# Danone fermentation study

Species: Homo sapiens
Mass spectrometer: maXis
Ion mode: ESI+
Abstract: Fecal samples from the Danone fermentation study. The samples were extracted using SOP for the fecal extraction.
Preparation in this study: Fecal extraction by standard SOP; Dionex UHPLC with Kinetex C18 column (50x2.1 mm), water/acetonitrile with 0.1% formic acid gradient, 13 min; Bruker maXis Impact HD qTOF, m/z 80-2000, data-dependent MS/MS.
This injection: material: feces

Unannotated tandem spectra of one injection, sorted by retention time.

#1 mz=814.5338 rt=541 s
{"msms": {"814.539": 1000,"812.058": 382,"812.560": 371,"87.043": 220,"175.133": 156,"117.087": 140,"99.077": 122,"81.031": 109,"792.044": 92,"811.618": 92,"811.569": 85,"200.120": 81,"157.121": 80,"679.470": 76,"186.124": 75,"233.176": 62,"447.288": 59,"652.591": 59,"101.094": 56,"505.345": 54,"737.498": 52,"559.365": 49,"792.538": 49,"738.505": 49,"331.217": 48,"228.817": 47,"796.539": 45,"495.319": 41,"791.529": 41,"304.229": 41,"337.108": 40,"612.415": 39,"661.451": 38,"267.178": 37,"811.466": 36,"621.412": 35}}

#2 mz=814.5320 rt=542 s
{"msms": {"814.539": 1000,"812.056": 307,"812.558": 303,"87.043": 199,"99.078": 99,"117.088": 96,"811.624": 84,"791.538": 68,"175.130": 62,"365.134": 62,"792.030": 62,"233.179": 60,"812.645": 56,"101.095": 54,"186.123": 54,"438.289": 50,"287.186": 49,"792.542": 45,"409.267": 42,"389.244": 41,"229.144": 40,"467.311": 39,"503.311": 39,"525.352": 39,"652.580": 36,"447.291": 35,"258.166": 34,"621.422": 34,"793.045": 33,"737.498": 32,"583.896": 31,"811.549": 31,"203.129": 31,"793.539": 31,"325.278": 30,"679.460": 29}}

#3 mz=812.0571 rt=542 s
{"msms": {"812.061": 1000,"87.043": 940,"809.588": 282,"791.523": 227,"792.039": 203,"810.074": 155,"244.168": 154,"186.124": 146,"795.554": 143,"563.379": 134,"380.246": 132,"233.174": 131,"737.496": 127,"261.180": 125,"117.090": 109,"438.788": 102,"157.122": 98,"175.128": 98,"808.586": 98,"99.080": 96,"496.323": 96,"679.464": 96,"286.868": 95,"200.117": 93,"762.520": 91,"809.503": 91,"389.249": 90,"447.305": 90,"554.379": 83,"115.072": 81,"215.151": 81,"417.248": 72,"81.032": 70,"467.309": 70}}

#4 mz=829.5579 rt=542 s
{"msms": {"829.560": 1000,"117.090": 496,"827.590": 446,"233.170": 289,"447.298": 285,"244.164": 239,"175.133": 236,"273.187": 224,"505.332": 214,"827.085": 194,"99.078": 193,"621.422": 193,"795.540": 191,"302.206": 181,"115.073": 166,"87.043": 164,"215.143": 159,"186.123": 144,"737.492": 140,"389.248": 135,"679.455": 134,"563.374": 130,"157.120": 130,"101.095": 115,"827.041": 109,"806.556": 108,"826.075": 105,"331.215": 96,"826.576": 94,"652.582": 92,"360.249": 91,"738.508": 86,"825.588": 81,"503.320": 80,"81.031": 76,"619.392": 71}}

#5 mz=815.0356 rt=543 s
{"msms": {"815.037": 1000,"812.063": 364,"812.562": 316,"813.063": 179,"87.042": 168,"791.533": 100,"792.031": 81,"117.088": 65,"200.122": 51,"99.080": 49,"409.276": 46,"811.559": 45,"792.539": 41,"175.134": 40,"81.029": 39,"258.165": 38,"447.293": 36,"467.305": 36,"811.623": 35,"101.094": 32,"159.134": 32,"679.462": 31,"115.073": 31,"229.144": 31,"167.145": 30,"505.339": 29,"812.488": 29,"417.242": 28,"233.178": 27,"235.162": 27,"302.204": 27,"215.147": 25,"496.334": 25,"244.168": 25,"313.197": 24,"737.496": 24}}

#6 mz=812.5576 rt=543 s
{"msms": {"812.559": 1000,"87.043": 675,"792.030": 297,"809.580": 294,"791.540": 290,"117.090": 243,"525.353": 227,"496.329": 150,"467.307": 122,"810.583": 111,"81.030": 109,"810.081": 109,"447.298": 108,"101.095": 104,"175.133": 101,"99.080": 99,"371.241": 97,"203.127": 87,"649.427": 86,"88.046": 80,"233.173": 80,"417.255": 80,"145.077": 79,"261.170": 79,"554.367": 78,"808.539": 78,"679.459": 75,"792.530": 74,"389.252": 73,"438.289": 73,"766.497": 73,"765.506": 72,"273.182": 71,"583.380": 71,"101.065": 70,"229.136": 67}}

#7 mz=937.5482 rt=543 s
{"msms": {"937.547": 1000,"935.535": 498,"881.497": 131,"765.575": 84,"807.409": 74,"808.413": 72,"751.356": 47,"935.693": 44,"933.676": 42,"879.469": 41,"934.624": 36,"752.364": 35,"677.274": 33,"842.493": 32,"251.125": 31,"825.426": 30,"703.355": 29,"823.574": 29,"819.486": 27,"695.293": 26,"768.355": 26,"233.178": 25,"203.129": 23,"395.923": 23,"723.368": 23,"176.146": 23,"637.298": 23,"767.412": 22,"780.430": 22,"470.132": 22,"764.571": 22,"806.396": 22,"133.105": 21,"749.326": 21,"779.427": 21,"527.326": 21}}

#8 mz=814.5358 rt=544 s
{"msms": {"814.535": 1000,"812.061": 362,"812.561": 323,"87.042": 212,"791.532": 95,"792.034": 71,"117.090": 54,"811.627": 51,"175.130": 48,"554.376": 39,"233.176": 37,"621.421": 35,"81.029": 31,"438.291": 31,"200.123": 25,"447.286": 24,"762.515": 24,"810.604": 23,"306.223": 23,"811.580": 21,"612.410": 21,"792.528": 21,"313.194": 21,"305.871": 20,"496.334": 20,"525.857": 19,"99.076": 19,"371.239": 19,"505.332": 19,"273.181": 18,"409.273": 18,"341.191": 18,"591.377": 18,"641.426": 18,"203.135": 17,"360.201": 17}}

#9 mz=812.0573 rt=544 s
{"msms": {"812.059": 1000,"87.042": 718,"792.038": 287,"791.533": 257,"809.588": 250,"117.089": 175,"792.534": 157,"496.329": 153,"203.127": 147,"157.120": 124,"505.338": 119,"115.074": 118,"175.133": 110,"99.080": 110,"810.089": 110,"447.292": 104,"81.028": 100,"233.175": 89,"467.308": 78,"525.845": 78,"186.123": 73,"737.501": 72,"795.553": 69,"258.160": 68,"200.120": 67,"291.212": 67,"487.335": 67,"244.164": 66,"417.249": 66,"409.261": 63,"621.430": 62,"475.289": 59}}

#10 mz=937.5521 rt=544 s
{"msms": {"937.550": 1000,"935.535": 194,"807.416": 78,"881.488": 61,"751.356": 58,"695.292": 42,"395.027": 36,"251.126": 33,"808.418": 29,"677.286": 25,"705.344": 25,"825.424": 24,"779.408": 23,"934.684": 23,"935.471": 23,"765.459": 21,"467.260": 20,"749.348": 20,"177.114": 19,"765.582": 19,"723.355": 18,"413.036": 18,"735.437": 18,"217.127": 17,"780.415": 17,"203.036": 16,"935.352": 16,"101.070": 16,"882.493": 15,"935.683": 15,"421.187": 14,"843.500": 14,"269.134": 14,"337.102": 14,"582.622": 14,"649.280": 14}}

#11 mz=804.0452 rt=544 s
{"msms": {"87.043": 1000,"117.091": 313,"801.548": 228,"233.173": 198,"203.126": 181,"175.133": 158,"145.085": 119,"229.141": 112,"800.540": 112,"200.119": 100,"258.164": 95,"99.080": 94,"261.174": 81,"215.145": 70,"108.087": 64,"81.028": 63,"157.121": 62,"115.075": 62,"253.192": 57,"491.402": 57,"291.227": 55,"88.046": 54,"101.095": 54,"565.578": 52,"319.207": 50,"800.593": 47,"118.095": 46,"101.068": 45,"195.151": 43,"293.200": 43,"186.123": 41,"342.749": 41,"745.872": 41,"475.291": 38,"322.236": 37,"371.244": 36}}

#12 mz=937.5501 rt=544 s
{"msms": {"937.549": 1000,"935.537": 227,"807.412": 65,"881.482": 61,"751.346": 30,"933.678": 22,"934.633": 21,"175.131": 20,"649.280": 20,"695.283": 20,"252.128": 19,"879.482": 19,"935.650": 18,"808.421": 17,"882.488": 17,"935.435": 17,"842.499": 16,"883.491": 16,"836.488": 16,"251.124": 16,"677.254": 16,"843.513": 14,"705.352": 14,"935.699": 14,"647.269": 13,"823.416": 13,"293.211": 13,"767.415": 13,"752.355": 13,"933.610": 13,"377.179": 12,"723.349": 12,"661.453": 12}}

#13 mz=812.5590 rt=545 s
{"msms": {"812.559": 1000,"87.043": 753,"809.574": 341,"117.089": 311,"791.525": 303,"792.031": 213,"810.587": 213,"233.175": 168,"810.088": 166,"145.083": 147,"101.096": 143,"475.293": 134,"525.355": 134,"175.130": 130,"792.530": 126,"260.233": 122,"99.081": 117,"302.204": 101,"429.282": 98,"554.871": 98,"229.141": 97,"157.102": 91,"343.251": 91,"203.130": 89,"88.046": 86,"215.147": 86,"447.293": 85,"795.544": 84,"157.118": 82,"554.365": 82,"779.618": 80,"244.166": 76,"365.136": 75,"496.325": 74,"649.417": 74,"809.053": 74}}

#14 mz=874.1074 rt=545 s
{"msms": {"874.108": 1000,"871.627": 157,"871.129": 132,"117.090": 88,"872.119": 77,"872.589": 74,"621.423": 67,"175.132": 61,"870.609": 50,"680.466": 33,"563.384": 33,"872.352": 27,"331.212": 25,"167.108": 24,"870.128": 24,"233.174": 23,"619.403": 22,"737.504": 22,"853.587": 22,"400.250": 21,"868.684": 21,"677.451": 20,"822.583": 20,"476.337": 19,"506.349": 19,"133.085": 19,"795.541": 18,"365.136": 17,"679.466": 17,"871.484": 17,"505.326": 16,"680.425": 16,"157.117": 16,"467.305": 15}}

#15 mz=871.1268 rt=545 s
{"msms": {"871.130": 1000,"233.174": 334,"175.135": 310,"117.090": 276,"157.107": 255,"365.139": 240,"868.567": 238,"679.468": 228,"868.656": 207,"429.281": 195,"867.572": 185,"87.042": 180,"99.079": 180,"869.156": 168,"862.600": 163,"868.710": 156,"273.189": 151,"853.573": 151,"587.543": 147,"737.498": 137,"389.245": 132,"555.379": 132,"505.325": 130,"868.506": 120,"867.626": 118,"291.210": 113,"852.553": 113,"371.242": 111,"403.320": 111,"588.555": 108,"617.390": 108,"785.539": 108,"293.209": 103,"506.330": 103,"735.507": 103,"863.119": 103}}

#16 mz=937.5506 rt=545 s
{"msms": {"937.551": 1000,"935.539": 137,"807.418": 57,"881.496": 55,"751.356": 52,"752.355": 32,"882.497": 31,"842.491": 28,"723.361": 20,"879.461": 20,"307.267": 16,"587.557": 16,"621.215": 16,"771.511": 16,"251.057": 15,"251.129": 15,"277.219": 15,"315.292": 15,"933.674": 15,"277.139": 14,"808.415": 14,"934.647": 14,"934.960": 14,"697.292": 14,"935.054": 13,"669.463": 13,"695.288": 13,"337.103": 13,"735.987": 13,"780.399": 12,"365.125": 12,"420.238": 12,"677.272": 12,"323.253": 12,"593.225": 12,"647.006": 12}}

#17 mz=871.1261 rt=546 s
{"msms": {"871.130": 1000,"117.090": 334,"233.173": 214,"175.136": 210,"621.415": 194,"447.294": 168,"869.557": 158,"868.643": 156,"505.337": 122,"563.374": 121,"331.220": 116,"863.621": 111,"853.581": 109,"244.165": 107,"101.093": 105,"561.365": 101,"869.610": 99,"867.569": 92,"868.545": 86,"87.044": 83,"869.145": 78,"115.073": 70,"389.254": 70,"545.360": 70,"207.124": 69,"795.554": 68,"867.096": 68,"81.029": 64,"215.148": 64,"737.505": 62,"741.512": 58,"822.574": 58,"867.717": 57}}

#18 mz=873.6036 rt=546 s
{"msms": {"873.603": 1000,"871.125": 250,"871.628": 221,"870.626": 29,"117.090": 26,"505.329": 25,"563.380": 24,"99.079": 21,"870.121": 19,"175.133": 19,"679.454": 18,"621.426": 18,"737.517": 18,"186.121": 18,"389.246": 18,"863.111": 13,"822.575": 13,"233.174": 12,"862.606": 12,"622.416": 12,"796.550": 12,"447.293": 11,"869.645": 11,"273.176": 10,"869.160": 10,"853.582": 10,"863.610": 9,"869.576": 9,"244.162": 9,"115.078": 8,"680.456": 8,"795.541": 8,"854.582": 8,"871.358": 8}}

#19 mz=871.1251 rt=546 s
{"msms": {"871.127": 1000,"117.092": 389,"175.131": 250,"505.336": 217,"99.079": 214,"679.464": 205,"389.251": 191,"621.416": 181,"869.158": 166,"868.648": 160,"795.552": 142,"233.177": 141,"868.578": 135,"869.605": 135,"563.384": 128,"157.121": 126,"447.298": 122,"737.497": 122,"853.576": 113,"786.545": 111,"81.028": 94,"622.435": 91,"677.453": 83,"738.497": 83,"867.582": 81,"371.246": 78,"506.337": 76,"564.381": 74,"360.249": 68,"869.532": 68,"854.590": 67,"867.638": 66,"244.167": 64}}

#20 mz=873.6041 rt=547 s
{"msms": {"873.605": 1000,"871.626": 257,"871.124": 235,"870.614": 38,"117.089": 32,"795.538": 28,"175.132": 23,"679.459": 22,"244.166": 22,"563.372": 22,"115.074": 21,"621.415": 20,"870.121": 20,"505.331": 19,"862.610": 19,"186.123": 19,"273.187": 18,"389.252": 16,"447.291": 16,"680.474": 13,"737.495": 13,"215.143": 13,"233.174": 11,"853.584": 10,"101.094": 10,"869.646": 10,"291.214": 10,"157.121": 9,"506.336": 9,"622.422": 9,"796.547": 9,"863.125": 9,"871.020": 8,"863.095": 8,"603.406": 8,"99.080": 8}}

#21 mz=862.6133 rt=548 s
{"msms": {"117.089": 1000,"244.166": 659,"175.132": 586,"186.126": 495,"273.187": 457,"302.208": 412,"233.175": 411,"215.145": 383,"99.079": 304,"505.338": 292,"331.225": 279,"101.094": 270,"621.417": 245,"115.074": 231,"447.293": 220,"389.257": 202,"737.498": 178,"157.122": 169,"563.377": 161,"795.544": 156,"87.042": 146,"360.250": 138,"679.461": 134,"291.219": 132,"862.607": 128,"159.137": 112,"331.731": 106,"853.583": 105,"859.594": 100,"796.544": 99,"859.079": 99,"176.135": 97,"264.182": 95,"738.512": 93,"243.156": 87,"81.029": 87}}

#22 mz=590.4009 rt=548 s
{"msms": {"587.549": 1000,"590.401": 505,"588.556": 453,"587.469": 45,"587.432": 42,"588.421": 41,"310.315": 40,"248.164": 39,"175.134": 32,"117.089": 31,"186.127": 31,"447.290": 28,"267.173": 27,"496.335": 25,"505.332": 24,"588.894": 20}}

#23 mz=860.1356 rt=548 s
{"msms": {"117.090": 1000,"175.132": 856,"244.166": 664,"215.148": 639,"273.185": 604,"621.422": 568,"302.208": 517,"233.175": 506,"99.080": 502,"679.457": 490,"186.121": 480,"737.501": 462,"447.294": 459,"563.377": 450,"331.226": 439,"505.338": 423,"157.121": 393,"389.248": 374,"858.584": 364,"291.216": 331,"853.592": 327,"101.095": 304,"795.556": 301,"115.074": 279,"360.249": 239,"302.710": 226,"81.030": 225,"856.650": 211,"857.567": 195,"738.503": 194,"857.658": 188,"448.295": 186,"793.521": 168,"503.320": 153,"87.043": 151,"796.544": 151}}

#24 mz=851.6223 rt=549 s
{"msms": {"175.133": 1000,"233.175": 793,"117.091": 712,"291.215": 375,"262.193": 317,"101.094": 298,"808.002": 281,"115.074": 264,"166.128": 253,"204.153": 246,"87.042": 189,"349.256": 188,"99.079": 183,"176.135": 169,"159.138": 159,"137.104": 157,"215.161": 150,"320.239": 142,"108.086": 139,"321.243": 125,"367.270": 115,"231.158": 110,"307.268": 108,"847.640": 104,"407.298": 102,"263.203": 90,"849.598": 90,"847.586": 86,"320.736": 82,"849.079": 75,"657.473": 68,"378.284": 67,"465.340": 66,"100.083": 65,"484.359": 63,"543.964": 63}}

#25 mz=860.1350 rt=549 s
{"msms": {"117.089": 1000,"175.132": 655,"273.186": 543,"244.165": 511,"233.174": 477,"679.460": 461,"447.293": 458,"505.334": 457,"302.207": 453,"858.584": 445,"215.144": 444,"621.426": 436,"186.123": 429,"115.074": 401,"99.079": 374,"737.499": 345,"563.373": 320,"389.252": 316,"795.542": 307,"101.094": 271,"331.223": 231,"291.218": 215,"159.137": 196,"796.553": 194,"157.123": 180,"857.586": 177,"853.586": 174,"255.156": 173,"87.042": 170,"738.506": 166,"331.732": 162,"677.448": 162,"302.711": 160,"360.753": 159,"858.068": 154,"561.365": 153}}

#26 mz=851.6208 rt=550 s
{"msms": {"117.090": 1000,"233.173": 966,"175.132": 878,"115.073": 396,"291.217": 387,"87.042": 372,"204.155": 321,"99.080": 314,"262.194": 298,"808.000": 270,"108.085": 254,"101.094": 204,"137.107": 199,"349.256": 159,"850.054": 144,"809.000": 138,"157.121": 118,"159.136": 108,"253.193": 107,"407.296": 105,"215.159": 99,"166.128": 97,"320.239": 97,"465.335": 96,"320.734": 93,"425.307": 92,"118.094": 91,"251.182": 87,"483.356": 85,"849.607": 83,"387.289": 81,"291.721": 80,"847.585": 80,"195.147": 79,"848.598": 77,"847.638": 74}}

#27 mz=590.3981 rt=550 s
{"msms": {"590.399": 1000,"587.549": 735,"588.549": 275,"587.432": 104,"305.173": 71,"186.121": 69,"310.309": 68,"247.827": 61,"117.092": 59,"505.340": 51,"588.406": 46,"438.792": 45,"157.102": 44,"588.446": 39,"447.290": 36,"267.180": 31,"302.208": 30,"563.371": 29,"215.146": 29,"303.194": 26,"175.133": 26,"325.218": 24,"176.144": 24,"273.179": 24,"228.822": 23,"99.083": 23,"389.256": 23}}

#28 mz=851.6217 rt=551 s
{"msms": {"175.133": 1000,"117.091": 977,"291.217": 545,"233.175": 542,"87.042": 387,"262.195": 362,"115.074": 350,"101.094": 342,"807.998": 323,"204.155": 308,"99.079": 296,"157.121": 273,"349.252": 241,"320.239": 186,"108.084": 182,"850.050": 179,"407.299": 141,"195.150": 136,"809.008": 130,"425.309": 127,"234.178": 120,"137.107": 114,"541.391": 114,"483.353": 111,"231.156": 109,"159.136": 104,"847.567": 104,"367.267": 98,"215.162": 97,"847.607": 94,"166.130": 92,"224.168": 89,"292.215": 88,"307.263": 86,"273.176": 83,"849.591": 80}}

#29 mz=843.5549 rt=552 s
{"msms": {"843.556": 1000,"841.576": 431,"841.077": 302,"87.043": 165,"820.556": 104,"841.912": 75,"821.057": 44,"229.142": 40,"175.132": 38,"365.134": 35,"839.610": 34,"840.908": 34,"841.501": 32,"145.083": 29,"200.119": 26,"81.027": 26,"791.529": 26,"792.039": 25,"840.264": 24,"525.345": 23,"647.395": 23,"840.971": 23,"762.513": 23,"527.411": 22,"533.331": 21,"117.091": 20,"840.562": 20,"501.384": 20,"839.913": 20,"343.256": 19,"417.252": 18,"296.192": 18,"279.180": 18,"409.268": 17,"499.370": 17,"258.162": 17}}

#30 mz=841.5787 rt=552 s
{"msms": {"841.579": 1000,"87.042": 610,"820.552": 219,"839.585": 175,"838.594": 167,"839.105": 157,"81.031": 146,"821.055": 146,"203.127": 141,"821.554": 94,"365.136": 88,"837.566": 84,"527.420": 83,"258.164": 73,"157.121": 64,"603.410": 58,"229.142": 57,"765.505": 56,"117.091": 52,"837.961": 52,"99.080": 51,"839.931": 51,"284.701": 49,"101.096": 47,"627.462": 47,"443.236": 45,"533.331": 45,"507.413": 44,"545.371": 44,"531.308": 44,"679.461": 43,"791.520": 43,"766.481": 42,"820.491": 42}}

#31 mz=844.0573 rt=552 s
{"msms": {"844.059": 1000,"841.581": 545,"841.083": 425,"87.042": 262,"842.082": 212,"841.914": 80,"821.060": 76,"820.550": 74,"81.028": 45,"527.402": 44,"287.183": 42,"203.127": 42,"842.255": 41,"841.245": 36,"840.592": 36,"840.917": 36,"258.162": 35,"117.089": 34,"821.577": 27,"229.138": 26,"233.174": 26,"157.121": 26,"200.123": 25,"822.561": 24,"101.096": 23,"99.080": 23,"842.003": 22,"313.204": 20,"365.139": 20,"101.070": 20,"649.404": 19,"795.546": 19,"115.072": 17,"311.214": 16,"533.308": 16,"808.003": 16}}

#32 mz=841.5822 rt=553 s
{"msms": {"841.579": 1000,"87.042": 500,"839.593": 287,"838.603": 273,"820.552": 224,"821.062": 194,"839.118": 149,"175.128": 93,"821.579": 92,"99.080": 86,"117.089": 83,"203.126": 81,"88.045": 79,"515.324": 78,"821.552": 78,"837.564": 76,"255.160": 70,"101.095": 69,"145.084": 69,"365.137": 69,"258.162": 61,"527.400": 59,"337.104": 58,"371.245": 57,"791.528": 57,"316.213": 55,"233.175": 54,"839.510": 51,"200.116": 50,"591.388": 50,"792.038": 48,"525.357": 47}}

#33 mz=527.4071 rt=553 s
{"msms": {"527.407": 1000,"243.135": 381,"525.364": 58,"525.295": 54,"244.141": 45,"524.351": 34,"524.603": 33,"525.402": 28,"502.827": 28,"190.907": 26,"97.068": 24,"509.443": 21,"511.382": 20,"273.145": 19,"484.995": 18,"525.116": 18,"109.094": 18,"153.159": 18,"193.089": 18,"127.113": 17,"176.067": 17,"451.320": 16,"476.959": 16,"504.527": 16,"525.206": 16,"251.198": 15,"369.253": 15,"226.085": 15,"441.062": 15,"87.043": 14,"107.084": 14,"176.107": 14,"215.163": 14,"265.116": 14,"141.154": 13,"143.109": 13}}

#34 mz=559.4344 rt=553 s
{"msms": {"559.431": 1000,"275.159": 776,"276.164": 237,"557.417": 69,"282.286": 57,"87.045": 56,"277.177": 45,"261.144": 31,"557.359": 28,"261.167": 28,"515.315": 27,"126.073": 25,"305.155": 25,"463.304": 25,"151.113": 24,"175.131": 22,"108.083": 22,"166.126": 22,"341.291": 22,"231.094": 21,"262.149": 21,"303.187": 21,"345.672": 21,"117.090": 20,"203.122": 20,"206.120": 20,"275.100": 20,"391.323": 20,"276.125": 19,"503.412": 19,"309.330": 19,"330.850": 19,"553.370": 19}}

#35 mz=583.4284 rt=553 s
{"msms": {"299.162": 1000,"282.279": 568,"117.089": 520,"581.448": 517,"81.030": 497,"273.196": 455,"215.144": 438,"389.255": 404,"438.283": 376,"409.270": 373,"438.791": 373,"302.207": 359,"303.192": 333,"580.400": 294,"506.336": 291,"247.831": 280,"186.125": 260,"108.083": 246,"233.174": 246,"157.122": 234,"563.376": 232,"380.247": 217,"505.335": 217,"371.240": 215,"302.707": 206,"300.170": 201,"467.317": 198,"447.294": 192,"448.291": 184,"99.079": 175,"283.267": 172,"332.219": 172,"244.164": 170,"581.494": 167,"331.210": 164,"87.043": 161}}

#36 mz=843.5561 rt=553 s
{"msms": {"843.558": 1000,"841.581": 367,"841.081": 329,"87.043": 133,"821.058": 59,"841.909": 44,"820.559": 35,"839.599": 31,"821.558": 31,"145.084": 28,"840.908": 27,"203.128": 26,"287.181": 24,"365.136": 24,"840.266": 24,"157.122": 24,"233.173": 24,"117.091": 22,"840.600": 22,"258.163": 20,"840.565": 20,"840.689": 18,"229.142": 18,"841.231": 18,"261.170": 17,"291.215": 16,"591.373": 15,"839.934": 15,"244.168": 15,"592.375": 14,"287.684": 14,"841.453": 14,"679.453": 14,"101.069": 14,"81.027": 14,"527.405": 13}}

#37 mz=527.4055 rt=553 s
{"msms": {"527.406": 1000,"243.136": 248,"525.289": 72,"244.137": 57,"525.350": 55,"524.598": 41,"525.410": 32,"525.246": 22,"525.859": 20,"271.126": 17,"472.334": 16,"511.385": 16,"127.072": 16,"333.145": 16,"176.114": 15,"161.091": 14,"466.514": 14,"401.366": 14,"278.056": 13,"77.004": 13,"129.987": 13,"151.107": 13,"264.275": 13,"409.387": 13,"241.175": 12,"139.987": 12,"211.144": 12,"274.183": 12,"359.130": 12,"487.083": 12,"221.136": 11,"273.061": 11,"286.309": 11,"443.358": 11,"111.079": 11,"190.905": 11}}

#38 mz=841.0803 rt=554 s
{"msms": {"841.081": 1000,"87.042": 555,"820.547": 366,"838.604": 243,"821.049": 218,"117.088": 215,"839.101": 186,"821.555": 150,"791.534": 124,"837.595": 99,"287.193": 95,"527.408": 73,"233.180": 70,"203.125": 68,"365.131": 64,"837.540": 63,"765.490": 62,"837.714": 61,"837.058": 60,"792.543": 59,"596.398": 57,"175.132": 55,"99.077": 50,"258.155": 49,"227.204": 48,"200.125": 47,"313.201": 47,"839.234": 46,"101.093": 45,"822.539": 45,"838.259": 45}}

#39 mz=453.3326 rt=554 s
{"msms": {"453.332": 1000,"187.035": 622,"188.037": 107,"205.040": 86,"188.051": 81,"136.070": 54,"270.334": 52,"393.161": 52,"282.286": 46,"197.080": 44,"139.071": 40,"361.087": 38,"450.410": 38,"450.322": 35,"200.161": 33,"338.338": 33,"191.088": 31}}

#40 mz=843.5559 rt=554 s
{"msms": {"843.557": 1000,"841.582": 442,"841.078": 287,"87.042": 110,"841.916": 59,"820.547": 57,"841.235": 52,"821.063": 48,"839.605": 45,"840.610": 38,"203.124": 38,"840.899": 34,"200.119": 33,"258.164": 32,"841.496": 31,"840.948": 30,"229.144": 29,"81.030": 26,"175.130": 25,"840.700": 25,"117.091": 24,"287.184": 24,"765.501": 21,"475.294": 21,"527.407": 20,"528.405": 19,"417.237": 18,"261.172": 18,"841.696": 16,"591.365": 16,"337.105": 15,"233.173": 15,"821.560": 15,"227.196": 14,"429.282": 14,"839.741": 14}}
